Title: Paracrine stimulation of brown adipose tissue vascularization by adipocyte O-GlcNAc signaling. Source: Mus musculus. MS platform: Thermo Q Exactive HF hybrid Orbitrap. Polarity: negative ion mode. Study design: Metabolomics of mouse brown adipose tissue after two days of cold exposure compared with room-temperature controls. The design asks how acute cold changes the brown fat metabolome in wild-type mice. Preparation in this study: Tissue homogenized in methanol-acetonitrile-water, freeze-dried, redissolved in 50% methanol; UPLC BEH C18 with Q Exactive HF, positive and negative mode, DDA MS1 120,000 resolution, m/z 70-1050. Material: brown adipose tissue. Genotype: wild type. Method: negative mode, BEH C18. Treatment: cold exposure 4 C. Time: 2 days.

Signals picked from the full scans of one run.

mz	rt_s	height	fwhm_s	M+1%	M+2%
296.2311	605	1.2e4	9	-	-
592.3620	605	1.9e5	3	39	-
572.2583	605	1.2e5	3	30	-
640.2471	605	3.6e4	3	-	-
335.2200	605	3.5e4	4	-	-
144.9648	605	3.4e4	169	-	-
494.2415	605	3.3e4	3	-	-
329.6563	605	2.6e4	2	-	-
447.2961	605	1.8e4	3	-	-
887.5676	605	1.4e4	9	-	-
554.3467	606	1.8e5	3	25	-
537.3189	606	4.2e4	3	-	-
622.3349	606	2.9e4	3	-	-
468.3089	606	2.8e4	3	-	-
375.2751	606	1.2e5	3	19	-
504.3087	606	8.7e4	4	29	-
157.0119	606	4.3e4	4	-	-
403.2640	606	3.6e4	4	-	-
364.2105	606	3.6e4	4	-	-
370.2961	607	1.2e5	3	-	-
466.2934	607	1.0e5	3	22	-
360.2672	607	3.8e4	3	-	-
288.9527	607	3.1e4	5	-	-
146.9661	607	3.0e4	4	-	-
279.2255	607	2.8e4	9	-	-
159.1027	607	2.1e4	169	-	-
238.9317	607	1.6e4	6	-	-
117.0558	607	1.5e4	14	-	-
234.0395	607	1.4e4	4	-	-
548.3351	607	1.4e4	3	-	-
115.9207	608	1.2e5	16	-	-
317.2486	608	7.8e4	4	26	-
365.2250	608	6.5e4	3	-	-
329.2375	608	6.2e4	3	-	-
394.3325	608	5.6e4	3	-	-
220.9654	608	2.8e4	5	-	-
285.2585	608	2.1e4	3	-	-
419.3013	608	2.0e4	4	-	-
145.0871	608	1.7e4	15	-	-
526.3504	608	9.3e4	3	-	-
550.3503	608	5.4e4	3	-	-
173.1183	608	2.1e4	116	-	-
119.0350	608	2.0e4	67	-	-
437.2677	608	1.4e4	8	-	-
247.0223	608	1.2e4	7	-	-
76.3135	609	2.8e5	3	-	-
441.2231	609	1.9e5	3	22	-
530.2855	609	1.7e5	3	27	-
637.5243	609	9.4e4	3	41	-
351.2538	609	9.0e4	2	-	-
341.2250	609	8.4e4	2	-	-
76.3142	609	8.1e4	3	-	-
633.4872	609	7.8e4	2	-	-
611.5062	609	7.8e4	2	49	-
509.2101	609	7.5e4	3	-	-
76.5643	609	6.4e4	3	-	-
87.0087	609	6.1e4	8	-	-
115.5766	609	5.4e4	3	-	-
390.2259	609	4.9e4	4	-	-
381.2596	609	4.6e4	7	-	-
438.2987	609	4.4e4	2	-	-
304.8866	609	4.3e4	2	-	-
577.1984	609	4.1e4	3	-	-
129.0194	609	3.4e4	32	-	-
651.5397	609	2.9e4	2	-	-
104.0353	609	2.5e4	24	-	-
481.3305	609	2.4e4	7	-	-
76.5650	609	1.9e4	2	-	-
283.1370	609	1.8e4	6	-	-
189.0768	609	1.7e4	14	-	-
165.0409	609	1.6e4	2	-	-
267.1434	609	1.5e4	4	-	-
187.1340	609	1.4e4	13	-	-
115.0208	609	1.4e4	3	-	-
217.1080	609	1.3e4	11	-	-
313.2745	609	1.2e4	4	-	-
201.1496	609	1.2e4	12	-	-
460.3298	609	1.2e4	6	-	-
165.9791	610	3.1e5	8	8	-
190.1085	610	1.8e5	6	-	-
179.0350	610	1.2e5	4	-	-
263.1650	610	8.6e4	34	21	-
204.1241	610	6.8e4	10	-	-
313.1643	610	6.6e4	6	-	-
459.2934	610	5.9e4	6	33	-
305.6090	610	5.6e4	2	-	-
160.0980	610	4.9e4	9	-	-
598.2735	610	4.6e4	3	-	-
405.1738	610	4.2e4	2	-	-
236.1053	610	4.1e4	21	-	-
369.2410	610	3.9e4	12	-	-
266.1509	610	3.7e4	6	-	-
180.0337	610	3.7e4	6	-	-
299.1487	610	3.6e4	6	-	-
146.0824	610	3.6e4	8	-	-
183.0102	610	3.0e4	6	-	-
144.0667	610	3.0e4	169	-	-
451.2826	610	2.6e4	2	-	-
309.1741	610	2.6e4	6	-	-
363.2071	610	2.5e4	2	-	-
77.7935	610	1.9e4	6	-	-
744.5474	610	1.8e4	7	-	-
105.0193	610	1.8e4	22	-	-
776.5264	610	1.8e4	6	-	-
215.1651	610	1.8e4	8	-	-
169.0871	610	1.8e4	14	-	-
356.9400	610	1.7e4	4	-	-
409.2782	610	1.6e4	8	-	-
183.0332	610	1.5e4	5	-	-
128.0103	610	1.5e4	9	-	-
321.2103	610	1.5e4	6	-	-
84.8014	610	1.4e4	4	-	-
380.2725	610	1.4e4	5	-	-
309.1526	610	1.4e4	4	-	-
139.0038	610	1.3e4	6	-	-
395.2628	610	1.3e4	3	-	-
116.9286	610	1.3e4	7	-	-
175.0976	610	1.3e4	9	-	-
227.1652	610	1.3e4	12	-	-
163.0613	610	1.2e4	5	-	-
117.0194	610	3.5e4	20	-	-
580.3624	610	2.3e4	2	-	-
213.9638	610	1.4e4	5	-	-
200.9892	611	1.4e4	13	-	-
265.1476	611	2.6e5	6	-	-
316.9478	611	1.9e5	6	-	-
401.2907	611	1.6e5	3	21	-
585.5098	611	1.5e5	3	36	16
391.2619	611	1.3e5	4	26	33
767.5459	611	8.5e4	6	27	-
666.5369	611	8.4e4	3	-	-
355.1580	611	8.3e4	4	-	-
459.1948	611	7.3e4	4	-	-
122.0329	611	6.1e4	6	-	-
852.5800	611	5.8e4	11	-	-
608.3570	611	5.2e4	3	-	-
527.1815	611	4.8e4	3	-	-
353.2154	611	4.2e4	6	-	-
735.5217	611	3.9e4	3	-	-
492.3091	611	3.9e4	3	-	-
97.0118	611	3.7e4	5	-	-
351.2903	611	3.1e4	3	-	-
254.9567	611	2.9e4	3	-	-
452.9225	611	2.6e4	4	-	-
341.2067	611	2.2e4	6	-	-
834.5287	611	2.0e4	8	-	-
967.5732	611	1.8e4	10	-	-
254.9167	611	1.7e4	10	-	-
211.0724	611	1.7e4	6	-	-
337.2052	611	1.5e4	6	-	-
167.0236	611	1.5e4	4	-	-
136.9914	611	1.4e4	8	-	-
249.9758	611	1.4e4	13	-	-
116.9209	611	1.3e4	13	-	-
312.1718	612	3.1e5	6	-	-
180.9731	612	2.0e5	10	-	-
301.2383	612	1.9e5	3	19	-
714.5097	612	1.2e5	11	41	11
391.2077	612	1.1e5	4	18	-
174.9561	612	9.4e4	21	-	-
256.2282	612	6.3e4	6	-	-
384.9351	612	6.2e4	4	-	-
552.3656	612	6.0e4	3	-	-
164.0718	612	4.9e4	133	-	-
511.4723	612	4.5e4	3	-	-
613.3370	612	4.1e4	3	-	-
416.2030	612	4.1e4	3	-	-
533.4539	612	4.0e4	3	-	-
221.1546	612	3.8e4	16	-	-
112.9716	612	3.5e4	6	-	-
442.1662	612	3.0e4	3	-	-
595.1700	612	2.3e4	3	-	-
361.2358	612	2.0e4	3	-	-
782.4979	612	1.7e4	8	-	-
242.9433	612	1.6e4	10	-	-
383.2567	612	1.6e4	8	-	-
94.9903	612	1.6e4	3	-	-
771.5212	612	1.4e4	6	-	-
228.1604	612	1.4e4	10	-	-
201.0769	612	1.4e4	9	-	-
335.1499	612	1.4e4	4	-	-
115.0037	612	1.2e4	9	-	-
285.2067	612	1.2e4	13	-	-
237.0403	612	1.2e4	6	-	-
642.3633	613	1.2e5	3	31	-
450.2986	613	7.3e4	4	-	-
897.5696	613	2.0e4	9	-	-
172.0981	613	1.9e4	14	-	-
964.5545	613	1.6e4	6	-	-
186.9295	613	1.4e4	8	-	-
531.4288	613	1.2e5	3	26	31
340.2104	613	3.7e4	4	-	-
423.2515	614	1.5e5	3	29	-
533.2852	614	4.6e4	3	-	-
88.8176	614	3.5e4	3	-	-
558.4487	614	3.5e4	3	-	-
104.9539	614	2.7e4	13	-	-
491.2382	614	2.2e4	3	-	-
238.9316	614	1.9e4	3	-	-
129.9758	615	9.1e4	4	-	-
